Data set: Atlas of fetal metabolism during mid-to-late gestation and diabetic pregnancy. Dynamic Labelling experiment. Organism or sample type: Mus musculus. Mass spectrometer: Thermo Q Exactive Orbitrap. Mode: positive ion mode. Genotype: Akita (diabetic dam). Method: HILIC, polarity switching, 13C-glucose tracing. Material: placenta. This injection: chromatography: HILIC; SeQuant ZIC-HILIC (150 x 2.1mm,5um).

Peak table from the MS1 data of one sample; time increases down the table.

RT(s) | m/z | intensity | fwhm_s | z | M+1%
1303 | 151.0750 | 4.0e3 | 144 | - | -
1303 | 170.0808 | 3.7e3 | 59 | - | -
1303 | 151.0862 | 3.6e3 | 79 | - | -
1303 | 130.0649 | 3.5e3 | 69 | - | -
1306 | 212.0845 | 4.8e4 | 174 | - | -
1306 | 212.0862 | 4.2e4 | 102 | - | -
1306 | 139.0291 | 1.7e4 | 199 | - | -
1306 | 136.0754 | 9.1e3 | 407 | - | -
1306 | 262.1234 | 6.9e3 | 288 | - | -
1306 | 80.0250 | 5.2e3 | 350 | - | -
1306 | 476.8361 | 4.9e3 | 347 | - | -
1306 | 634.8291 | 4.3e3 | 20 | - | -
1309 | 157.0854 | 6.8e3 | 377 | - | -
1309 | 656.2493 | 5.2e3 | 72 | - | -
1309 | 227.2000 | 4.0e3 | 59 | - | -
1309 | 181.0856 | 2.9e3 | 20 | - | -
1313 | 120.1018 | 6.5e4 | 99 | - | -
1313 | 213.0938 | 2.9e4 | 33 | - | -
1313 | 256.9328 | 1.4e4 | 360 | - | -
1313 | 162.0449 | 1.2e4 | 219 | - | -
1313 | 127.0501 | 8.9e3 | 914 | - | -
1313 | 157.1220 | 7.4e3 | 351 | - | -
1313 | 232.0397 | 7.2e3 | 157 | - | -
1313 | 140.0703 | 6.6e3 | 199 | - | -
1313 | 173.0165 | 5.8e3 | 160 | - | -
1313 | 160.9665 | 4.7e3 | 137 | - | -
1313 | 240.1699 | 4.5e3 | 157 | - | -
1313 | 223.1683 | 4.0e3 | 88 | - | -
1313 | 259.9636 | 4.0e3 | 265 | - | -
1313 | 124.0868 | 2.9e3 | 23 | - | -
1316 | 193.0943 | 6.6e4 | 510 | 1 | 9
1316 | 163.0290 | 3.9e4 | 294 | - | -
1316 | 554.8134 | 1.2e4 | 347 | - | -
1316 | 100.0395 | 7.7e3 | 714 | - | -
1316 | 496.8680 | 6.6e3 | 409 | - | -
1316 | 242.1572 | 6.5e3 | 232 | - | -
1316 | 276.9401 | 5.7e3 | 350 | - | -
1316 | 187.1072 | 5.0e3 | 66 | - | -
1316 | 131.0813 | 4.4e3 | 30 | - | -
1316 | 585.9884 | 4.3e3 | 108 | - | -
1316 | 271.1425 | 4.3e3 | 49 | - | -
1316 | 148.0965 | 4.2e3 | 66 | - | -
1316 | 264.1584 | 4.1e3 | 206 | - | -
1316 | 354.2089 | 3.7e3 | 33 | - | -
1316 | 137.0594 | 3.4e3 | 59 | - | -
1316 | 388.2525 | 3.4e3 | 39 | - | -
1319 | 356.8907 | 5.2e3 | 88 | - | -
1319 | 141.1019 | 4.6e3 | 69 | - | -
1319 | 370.2320 | 4.2e3 | 530 | - | -
1319 | 200.1277 | 3.7e3 | 56 | - | -
1319 | 85.0651 | 3.5e3 | 79 | - | -
1319 | 393.9049 | 3.5e3 | 13 | - | -
1319 | 418.8917 | 3.4e3 | 36 | - | -
1323 | 375.9023 | 1.1e4 | 500 | - | -
1323 | 137.0246 | 4.8e3 | 526 | - | -
1323 | 253.1789 | 3.4e3 | 17 | - | -
1323 | 194.1365 | 2.8e3 | 46 | - | -
1326 | 121.0187 | 4.2e4 | 235 | - | -
1326 | 212.1054 | 4.1e4 | 49 | - | -
1326 | 445.1631 | 1.8e4 | 173 | 1 | 19
1326 | 140.0131 | 3.7e3 | 43 | - | -
1326 | 115.0866 | 3.6e3 | 39 | - | -
1326 | 188.0915 | 3.1e3 | 36 | - | -
1329 | 96.0238 | 2.0e4 | 281 | - | -
1329 | 171.1013 | 6.5e3 | 167 | - | -
1329 | 202.0680 | 5.7e3 | 73 | - | -
1329 | 774.7746 | 4.6e3 | 56 | - | -
1329 | 244.9445 | 4.3e3 | 88 | - | -
1329 | 255.2307 | 3.8e3 | 49 | - | -
1329 | 241.2156 | 3.5e3 | 59 | - | -
1329 | 136.1118 | 3.4e3 | 23 | - | -
1329 | 534.8393 | 3.2e3 | 33 | - | -
1332 | 241.1538 | 4.8e4 | 429 | - | -
1332 | 132.0765 | 6.2e3 | 86 | - | -
1332 | 439.8393 | 4.2e3 | 36 | - | -
1332 | 87.0444 | 3.7e3 | 53 | - | -
1332 | 150.0910 | 3.6e3 | 16 | - | -
1336 | 296.9250 | 6.2e4 | 264 | - | -
1336 | 219.9823 | 1.5e4 | 356 | - | -
1336 | 422.8628 | 1.4e4 | 49 | - | -
1336 | 266.9139 | 8.9e3 | 43 | - | -
1336 | 460.8210 | 8.0e3 | 53 | - | -
1336 | 278.9270 | 7.2e3 | 69 | - | -
1336 | 278.9145 | 6.0e3 | 101 | - | -
1336 | 99.0442 | 5.3e3 | 589 | - | -
1336 | 178.9684 | 5.0e3 | 219 | - | -
1336 | 544.8034 | 4.7e3 | 26 | - | -
1339 | 378.8735 | 2.0e4 | 56 | - | -
1339 | 362.8964 | 1.5e4 | 36 | - | -
1339 | 400.8552 | 1.5e4 | 33 | - | -
1339 | 360.8628 | 1.5e4 | 66 | - | -
1339 | 200.9500 | 8.3e3 | 72 | - | -
1339 | 338.8937 | 7.8e3 | 232 | - | -
1339 | 382.8443 | 5.5e3 | 26 | - | -
1339 | 184.0634 | 5.2e3 | 108 | - | -
1339 | 298.9220 | 4.8e3 | 39 | 3 | 67
1339 | 202.9331 | 4.3e3 | 33 | - | -
1339 | 101.0792 | 2.6e3 | 20 | - | -
1342 | 444.8450 | 9.4e3 | 33 | - | -
1342 | 165.0083 | 7.5e3 | 173 | - | -
1342 | 212.0602 | 4.8e3 | 29 | - | -
1342 | 213.1841 | 4.5e3 | 26 | - | -
1342 | 174.1120 | 4.1e3 | 86 | - | -
1345 | 97.0762 | 6.7e3 | 379 | - | -
1345 | 297.9247 | 6.5e3 | 245 | - | -
1349 | 196.9665 | 2.8e4 | 294 | - | -
1349 | 300.8964 | 1.9e4 | 36 | - | -
1349 | 366.8678 | 1.1e4 | 29 | - | -
1349 | 97.0399 | 9.9e3 | 285 | - | -
1349 | 572.7899 | 8.4e3 | 23 | - | -
1349 | 488.8085 | 7.6e3 | 20 | - | -
1349 | 422.8372 | 7.6e3 | 33 | - | -
1349 | 466.8268 | 6.9e3 | 26 | - | -
1349 | 240.9425 | 6.8e3 | 29 | - | -
1349 | 550.8099 | 6.2e3 | 33 | - | -
1349 | 96.0446 | 6.1e3 | 400 | - | -
1349 | 186.9116 | 5.8e3 | 29 | - | -
1349 | 528.8267 | 4.8e3 | 16 | - | -
1349 | 200.9380 | 3.8e3 | 26 | - | -
1349 | 173.1363 | 3.4e3 | 26 | - | -
1349 | 149.1321 | 3.2e3 | 26 | - | -
1349 | 112.0394 | 3.1e3 | 43 | - | -
1352 | 90.0916 | 4.5e4 | 1024 | - | -
1352 | 322.8781 | 1.2e4 | 29 | - | -
1352 | 388.8496 | 9.1e3 | 26 | - | -
1352 | 262.9118 | 7.2e3 | 54 | - | -
1352 | 344.8858 | 5.5e3 | 43 | - | -
1352 | 280.1203 | 4.5e3 | 79 | - | -
1352 | 300.9089 | 4.5e3 | 39 | - | -
1352 | 428.8418 | 4.3e3 | 20 | - | -
1352 | 450.8501 | 3.8e3 | 13 | - | -
1352 | 180.1014 | 3.2e3 | 16 | - | -
1355 | 494.8133 | 5.8e3 | 16 | - | -
1355 | 195.9824 | 4.1e3 | 46 | - | -
1355 | 262.1428 | 3.6e3 | 26 | - | -
1358 | 142.0053 | 1.7e4 | 36 | - | -
1358 | 126.0548 | 6.2e3 | 43 | - | -
1358 | 140.0702 | 5.1e3 | 43 | - | -
1362 | 89.0713 | 1.2e4 | 371 | - | -
1362 | 143.9844 | 9.3e3 | 44 | - | -
1362 | 484.8402 | 7.9e3 | 33 | - | -
1362 | 551.8101 | 7.6e3 | 14 | - | -
1365 | 102.0551 | 5.3e4 | 223 | - | -
1365 | 352.8987 | 1.1e4 | 51 | - | -
1365 | 531.8141 | 1.1e4 | 17 | - | -
1365 | 100.9791 | 1.0e4 | 40 | - | -
1365 | 584.7980 | 7.7e3 | 13 | - | -
1365 | 88.0396 | 6.9e3 | 311 | - | -
1365 | 478.8351 | 5.8e3 | 17 | - | -
1365 | 126.0660 | 5.4e3 | 429 | - | -
1369 | 180.9635 | 7.9e4 | 61 | - | -
1369 | 603.8181 | 1.9e4 | 14 | - | -
1369 | 709.7814 | 1.6e4 | 14 | - | -
1369 | 466.8551 | 1.4e4 | 14 | - | -
1369 | 188.1752 | 1.2e4 | 76 | - | -
1369 | 844.7724 | 1.2e4 | 14 | - | -
1369 | 928.7552 | 1.1e4 | 14 | - | -
1369 | 700.7642 | 9.8e3 | 14 | - | -
1369 | 316.9037 | 9.6e3 | 54 | - | -
1369 | 115.0502 | 9.5e3 | 260 | - | -
1369 | 855.7628 | 7.8e3 | 14 | - | -
1369 | 539.8449 | 7.4e3 | 17 | - | -
1369 | 604.7928 | 6.9e3 | 14 | - | -
1369 | 312.9064 | 5.2e3 | 20 | - | -
1372 | 424.8628 | 8.8e4 | 20 | - | -
1372 | 658.7724 | 7.6e4 | 20 | - | -
1372 | 530.8268 | 7.0e4 | 20 | - | -
1372 | 614.8088 | 6.6e4 | 20 | - | -
1372 | 592.8006 | 6.1e4 | 20 | - | -
1372 | 252.9275 | 5.9e4 | 17 | - | -
1372 | 541.8178 | 5.5e4 | 17 | - | -
1372 | 508.8450 | 5.4e4 | 20 | - | -
1372 | 592.8267 | 4.8e4 | 17 | - | -
1372 | 636.7908 | 4.4e4 | 24 | - | -
1372 | 216.0658 | 4.1e4 | 88 | - | -
1372 | 499.8265 | 3.9e4 | 17 | - | -
1372 | 698.7906 | 3.8e4 | 17 | - | -
1372 | 676.8088 | 3.6e4 | 17 | - | -
1372 | 720.7730 | 3.3e4 | 20 | - | -
1372 | 435.8539 | 3.3e4 | 20 | - | -
1372 | 466.8400 | 3.3e4 | 17 | - | -
1372 | 764.7365 | 3.0e4 | 17 | - | -
1372 | 486.8624 | 3.0e4 | 20 | - | -
1372 | 804.7558 | 2.8e4 | 17 | - | -
1372 | 570.8452 | 2.8e4 | 20 | - | -
1372 | 782.7728 | 2.7e4 | 17 | - | -
1372 | 286.9272 | 2.6e4 | 54 | - | -
1372 | 654.8271 | 2.3e4 | 17 | - | -
1372 | 519.8375 | 2.3e4 | 17 | - | -
1372 | 358.8913 | 2.2e4 | 27 | - | -
1372 | 583.8088 | 2.1e4 | 14 | - | -
1372 | 393.8627 | 2.1e4 | 17 | - | -
1372 | 698.7633 | 2.1e4 | 30 | - | -
1372 | 742.7551 | 2.0e4 | 14 | - | -
1372 | 413.8590 | 2.0e4 | 17 | - | -
1372 | 656.8004 | 1.9e4 | 17 | - | -
1372 | 740.7819 | 1.8e4 | 10 | - | -
1372 | 488.8356 | 1.8e4 | 17 | - | -
1372 | 594.8003 | 1.8e4 | 14 | - | -
1372 | 477.8448 | 1.6e4 | 17 | - | -
1372 | 645.8087 | 1.5e4 | 10 | - | -
1372 | 420.8654 | 1.5e4 | 27 | - | -
1372 | 550.8355 | 1.4e4 | 17 | - | -
1372 | 354.8938 | 1.4e4 | 37 | - | -
1372 | 760.7918 | 1.4e4 | 17 | - | -
1372 | 906.7745 | 1.3e4 | 17 | - | -
1372 | 729.7907 | 1.3e4 | 14 | - | -
1372 | 634.8183 | 1.2e4 | 14 | - | -
1372 | 718.8001 | 1.2e4 | 14 | - | -
1372 | 687.7999 | 1.2e4 | 17 | - | -
1372 | 581.8365 | 1.2e4 | 14 | - | -
1372 | 822.7906 | 1.2e4 | 14 | - | -
1372 | 548.8629 | 1.1e4 | 14 | - | -
1372 | 870.6978 | 1.1e4 | 14 | - | -
1372 | 689.7706 | 1.0e4 | 14 | - | -
1372 | 145.9797 | 1.0e4 | 14 | - | -
1372 | 272.9140 | 9.5e3 | 64 | - | -
1372 | 888.7369 | 8.1e3 | 14 | - | -
1372 | 228.0059 | 8.0e3 | 33 | - | -
1372 | 800.8084 | 7.1e3 | 14 | - | -
1372 | 235.1687 | 6.9e3 | 185 | - | -
1372 | 129.0908 | 6.8e3 | 278 | - | -
1375 | 208.9380 | 9.0e4 | 27 | - | -
1375 | 402.8810 | 7.9e4 | 17 | - | -
1375 | 144.9270 | 7.8e4 | 266 | - | -
1375 | 166.9745 | 7.0e4 | 34 | - | -
1375 | 100.0759 | 5.0e4 | 596 | - | -
1375 | 296.9171 | 4.9e4 | 21 | - | -
1375 | 314.9016 | 3.7e4 | 24 | - | -
1375 | 74.0605 | 2.3e4 | 550 | - | -
1375 | 162.9530 | 2.1e4 | 44 | - | -
1375 | 464.8810 | 1.8e4 | 21 | - | -
1375 | 144.9926 | 1.7e4 | 93 | - | -
1375 | 256.0580 | 1.6e4 | 34 | - | -
1375 | 127.9696 | 1.4e4 | 27 | - | -
1375 | 206.9426 | 1.3e4 | 51 | - | -
1375 | 87.0556 | 1.1e4 | 276 | - | -
1375 | 716.8263 | 1.1e4 | 17 | - | -
1375 | 72.0449 | 9.6e3 | 279 | - | -
1375 | 484.8934 | 8.6e3 | 51 | - | -
1375 | 202.9454 | 7.6e3 | 61 | - | -
1375 | 101.0711 | 7.2e3 | 334 | - | -
1375 | 423.9596 | 6.7e3 | 52 | - | -
1375 | 184.9194 | 6.5e3 | 68 | - | -
1375 | 146.9251 | 6.4e3 | 24 | - | -
1375 | 133.0857 | 6.2e3 | 54 | - | -
1375 | 108.0445 | 5.3e3 | 209 | - | -
1379 | 353.2057 | 7.7e4 | 17 | 1 | 18
1379 | 400.2425 | 6.4e4 | 17 | 1 | 16
1379 | 252.0243 | 3.6e4 | 45 | - | -
1379 | 292.8752 | 3.3e4 | 13 | - | -
1379 | 283.1641 | 3.1e4 | 20 | - | -
1379 | 371.1613 | 2.8e4 | 10 | - | -
1379 | 406.2204 | 2.7e4 | 17 | - | -
1379 | 226.9039 | 2.1e4 | 17 | - | -
1379 | 370.2320 | 2.0e4 | 17 | - | -
1379 | 240.9297 | 1.8e4 | 24 | - | -
1379 | 335.1562 | 1.4e4 | 20 | - | -
1379 | 128.9628 | 1.4e4 | 38 | - | -
1379 | 155.0699 | 8.5e3 | 629 | - | -
1379 | 138.0659 | 8.0e3 | 307 | - | -
1382 | 383.2161 | 8.4e4 | 17 | 1 | 21
1382 | 234.1844 | 8.1e4 | 13 | - | -
1382 | 279.1580 | 7.7e4 | 13 | - | -
1382 | 220.1324 | 7.7e4 | 13 | - | -
1382 | 163.0749 | 7.3e4 | 13 | - | -
1382 | 161.0956 | 7.0e4 | 13 | - | -
1382 | 296.9250 | 6.4e4 | 20 | - | -
1382 | 107.0703 | 5.4e4 | 13 | - | -
1382 | 199.1688 | 5.2e4 | 17 | - | -
1382 | 218.9481 | 5.2e4 | 20 | - | -
1382 | 301.1397 | 5.1e4 | 10 | - | -
1382 | 318.2989 | 4.6e4 | 10 | - | -
1382 | 193.1331 | 4.4e4 | 20 | - | -
1382 | 151.0960 | 4.2e4 | 13 | - | -
1382 | 274.9429 | 3.9e4 | 13 | - | -
1382 | 296.0504 | 3.8e4 | 34 | - | -
1382 | 415.2098 | 3.8e4 | 13 | - | -
1382 | 294.2053 | 3.5e4 | 13 | - | -
1382 | 375.1876 | 3.5e4 | 17 | - | -
1382 | 111.1169 | 3.4e4 | 17 | - | -
1382 | 214.1794 | 3.1e4 | 13 | - | -
1382 | 286.2730 | 2.9e4 | 13 | - | -
1382 | 327.0067 | 2.9e4 | 17 | - | -
1382 | 212.1638 | 2.9e4 | 10 | - | -
1382 | 428.2025 | 2.9e4 | 17 | - | -
1382 | 329.0037 | 2.8e4 | 13 | - | -
1382 | 219.0984 | 2.7e4 | 17 | - | -
1382 | 315.2517 | 2.7e4 | 10 | - | -
1382 | 198.0003 | 2.6e4 | 17 | - | -
1382 | 335.1952 | 2.6e4 | 20 | - | -
1382 | 107.0856 | 2.6e4 | 17 | - | -
1382 | 200.1640 | 2.4e4 | 13 | - | -
1382 | 258.2420 | 2.3e4 | 13 | - | -
1382 | 123.1168 | 2.3e4 | 34 | - | -
1382 | 249.1841 | 2.3e4 | 13 | - | -
1382 | 137.0956 | 2.2e4 | 17 | - | -
1382 | 177.0541 | 2.1e4 | 17 | - | -
1382 | 227.1998 | 2.1e4 | 17 | - | -
1382 | 177.1269 | 1.9e4 | 17 | - | -
1382 | 317.9959 | 1.9e4 | 31 | - | -
1382 | 219.9823 | 1.9e4 | 13 | - | -
1382 | 121.9660 | 1.8e4 | 13 | - | -
1382 | 300.8962 | 1.8e4 | 10 | - | -
1382 | 139.1114 | 1.7e4 | 354 | - | -
1382 | 213.1841 | 1.7e4 | 13 | - | -
1382 | 362.0218 | 1.7e4 | 51 | - | -
1382 | 203.1062 | 1.7e4 | 10 | - | -
1382 | 298.2728 | 1.7e4 | 13 | - | -
1382 | 127.1116 | 1.6e4 | 67 | - | -
1382 | 166.0859 | 1.6e4 | 17 | - | -
1382 | 141.0906 | 1.6e4 | 543 | - | -
1382 | 178.9558 | 1.6e4 | 17 | - | -
1382 | 135.1164 | 1.6e4 | 17 | - | -
1382 | 137.1322 | 1.5e4 | 550 | - | -
1382 | 255.2309 | 1.5e4 | 20 | - | -
1382 | 191.1636 | 1.4e4 | 20 | - | -
1382 | 209.1531 | 1.3e4 | 13 | - | -
1382 | 261.1588 | 1.2e4 | 20 | - | -
1382 | 243.1483 | 1.2e4 | 20 | - | -
1382 | 195.1374 | 1.2e4 | 27 | - | -
1382 | 171.1375 | 1.2e4 | 34 | - | -
1382 | 133.1007 | 1.2e4 | 27 | - | -
1382 | 186.1485 | 1.2e4 | 17 | - | -
1382 | 186.9115 | 1.2e4 | 20 | - | -
1382 | 212.1253 | 1.1e4 | 20 | - | -
1382 | 167.1063 | 1.1e4 | 704 | - | -
1382 | 225.1841 | 1.1e4 | 13 | - | -
1382 | 179.9898 | 1.1e4 | 13 | - | -
1382 | 103.9557 | 1.0e4 | 13 | - | -
1382 | 181.1217 | 1.0e4 | 132 | - | -
1382 | 149.1322 | 1.0e4 | 27 | - | -
1382 | 284.9194 | 1.0e4 | 27 | - | -
1382 | 169.1219 | 1.0e4 | 384 | - | -
1382 | 215.1636 | 9.6e3 | 34 | - | -
1382 | 183.1374 | 9.6e3 | 27 | - | -
1382 | 164.9296 | 9.5e3 | 37 | - | -
1382 | 93.0701 | 8.8e3 | 44 | - | -
1382 | 306.9010 | 8.1e3 | 60 | - | -
1382 | 156.1016 | 7.9e3 | 357 | - | -
1382 | 185.1532 | 6.7e3 | 175 | - | -
1385 | 282.2780 | 7.9e4 | 17 | - | -
1385 | 238.1793 | 7.6e4 | 13 | - | -
1385 | 194.1145 | 7.2e4 | 17 | - | -
1385 | 158.1536 | 7.0e4 | 13 | - | -
1385 | 173.1168 | 6.0e4 | 17 | - | -
1385 | 335.1239 | 5.4e4 | 13 | - | -
1385 | 146.9799 | 4.6e4 | 20 | - | -
1385 | 117.0698 | 4.1e4 | 17 | - | -
1385 | 228.2314 | 4.1e4 | 13 | - | -
1385 | 211.1687 | 4.1e4 | 13 | - | -
1385 | 170.1171 | 4.0e4 | 13 | - | -
1385 | 193.1581 | 4.0e4 | 13 | - | -
1385 | 125.0709 | 3.6e4 | 24 | - | -
1385 | 153.0906 | 3.6e4 | 13 | - | -
1385 | 272.2574 | 3.2e4 | 13 | - | -
1385 | 247.1796 | 3.2e4 | 14 | - | -
1385 | 327.0768 | 3.2e4 | 10 | - | -
1385 | 280.2624 | 3.1e4 | 13 | - | -
1385 | 135.0801 | 3.1e4 | 20 | - | -
1385 | 119.0855 | 2.9e4 | 17 | - | -
1385 | 336.3245 | 2.8e4 | 10 | - | -
1385 | 142.1223 | 2.8e4 | 17 | - | -
1385 | 125.0961 | 2.6e4 | 17 | - | -
1385 | 175.1477 | 2.5e4 | 13 | - | -
1385 | 186.1847 | 2.2e4 | 13 | - | -
1385 | 156.1379 | 2.0e4 | 20 | - | -
1385 | 198.1847 | 2.0e4 | 10 | - | -
1385 | 154.1222 | 1.9e4 | 14 | - | -
1385 | 197.1531 | 1.8e4 | 20 | - | -
1385 | 188.1276 | 1.8e4 | 13 | - | -
1385 | 168.1379 | 1.8e4 | 14 | - | -
1385 | 121.1011 | 1.5e4 | 24 | - | -
1385 | 226.1793 | 1.4e4 | 17 | - | -
1385 | 183.1012 | 1.3e4 | 24 | - | -
1385 | 208.1691 | 1.2e4 | 10 | - | -
1385 | 184.1691 | 8.9e3 | 14 | - | -
1385 | 139.9871 | 7.0e3 | 37 | - | -
1385 | 402.0141 | 7.0e3 | 51 | - | -
1389 | 310.3092 | 5.3e4 | 10 | - | -
1389 | 360.3221 | 4.4e4 | 14 | - | -
1389 | 200.2004 | 3.5e4 | 14 | - | -
1389 | 210.1847 | 3.4e4 | 14 | - | -
1389 | 172.1691 | 2.5e4 | 14 | - | -
1389 | 112.1079 | 2.3e4 | 38 | - | -
1389 | 144.1380 | 1.9e4 | 20 | - | -
1389 | 209.0592 | 1.7e4 | 10 | - | -
1389 | 166.1223 | 1.3e4 | 14 | - | -
1389 | 169.1330 | 1.3e4 | 24 | - | -
1392 | 95.0858 | 6.1e4 | 59 | - | -
1392 | 122.0963 | 4.8e4 | 17 | - | -
1392 | 295.0692 | 4.3e4 | 10 | - | -
1392 | 112.1076 | 1.8e4 | 17 | - | -
1392 | 180.1015 | 1.1e4 | 27 | - | -
1392 | 113.1090 | 1.1e4 | 24 | - | -
1396 | 95.0606 | 7.3e4 | 55 | - | -
1396 | 158.0960 | 1.7e4 | 21 | - | -
1396 | 128.9375 | 6.9e3 | 72 | - | -
1396 | 188.1752 | 6.6e3 | 49 | - | -
1399 | 680.4776 | 6.6e4 | 24 | 1 | 50
